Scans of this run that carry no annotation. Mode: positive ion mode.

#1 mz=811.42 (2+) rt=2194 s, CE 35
strong (>30%): 680.24 736.78 737.47
medium (5-30%): 666.43 680.98 722.80 723.72 727.80 788.35 789.00 793.71 995.43 1065.54 1066.58 1164.71 1165.63 1166.70 1222.58
weak (<5%): 802.54 1221.78

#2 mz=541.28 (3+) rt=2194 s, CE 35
strong (>30%): 736.81
medium (5-30%): 491.56 509.87 525.86 680.36 737.45

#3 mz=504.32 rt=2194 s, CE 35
strong (>30%): 325.06 469.36 486.37
medium (5-30%): 233.40 307.35 329.18 373.90 458.39 487.24
weak (<5%): 184.15

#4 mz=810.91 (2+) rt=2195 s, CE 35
strong (>30%): 680.07 736.58
medium (5-30%): 666.05 680.89 722.68 727.75 737.54 787.85 788.62 793.22 1065.56 1164.53 1165.54 1221.57
weak (<5%): 994.38

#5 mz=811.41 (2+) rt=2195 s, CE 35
strong (>30%): 680.51 736.66
medium (5-30%): 666.15 679.83 722.73 727.64 737.52 788.56 793.17 794.02 801.44 802.22 1065.45 1066.39 1164.54 1165.53
weak (<5%): 1221.55 1222.52

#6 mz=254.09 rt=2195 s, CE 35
strong (>30%): 151.03 152.08
medium (5-30%): 129.01 129.99 168.07 180.18 198.18 226.29 239.25 240.29

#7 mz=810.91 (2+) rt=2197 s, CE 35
strong (>30%): 680.04 736.54
medium (5-30%): 666.00 680.93 722.39 723.20 737.54 788.19 793.59 801.73 994.52 1065.47 1164.53 1165.49 1221.63
weak (<5%): 1222.72

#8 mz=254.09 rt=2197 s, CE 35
strong (>30%): 151.07 152.12
medium (5-30%): 104.05 129.13 130.18 198.18 226.20 239.19 254.19
weak (<5%): 186.21 208.18

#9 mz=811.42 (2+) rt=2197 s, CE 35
strong (>30%): 680.41 737.08
medium (5-30%): 666.49 722.85 728.13 736.46 788.51 793.75 995.40 1066.53 1164.49 1165.51 1166.73 1222.58
weak (<5%): 681.50 723.49 1065.70 1223.56

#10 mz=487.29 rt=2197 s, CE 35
strong (>30%): 469.32
medium (5-30%): 159.33 173.25 215.24 233.29 321.07 325.36 359.41 367.35 383.59 409.23 413.07 433.69 446.66 451.32 456.85 470.48
weak (<5%): 195.34 205.32 307.28 391.35 393.16 413.77 453.11

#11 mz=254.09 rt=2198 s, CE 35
strong (>30%): 151.01 152.04
medium (5-30%): 129.15 130.06 186.16 198.21 226.10 239.22 240.20 254.28
weak (<5%): 169.98

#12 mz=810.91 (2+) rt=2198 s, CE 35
strong (>30%): 680.05 736.30 736.99
medium (5-30%): 666.09 680.91 722.63 728.04 788.22 793.31 794.12 801.67 1065.49 1066.49 1164.57 1165.50 1221.58 1222.62
weak (<5%): 308.31 994.33 1166.53

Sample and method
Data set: Comparison of leaf metabolites among spinach varieties 2
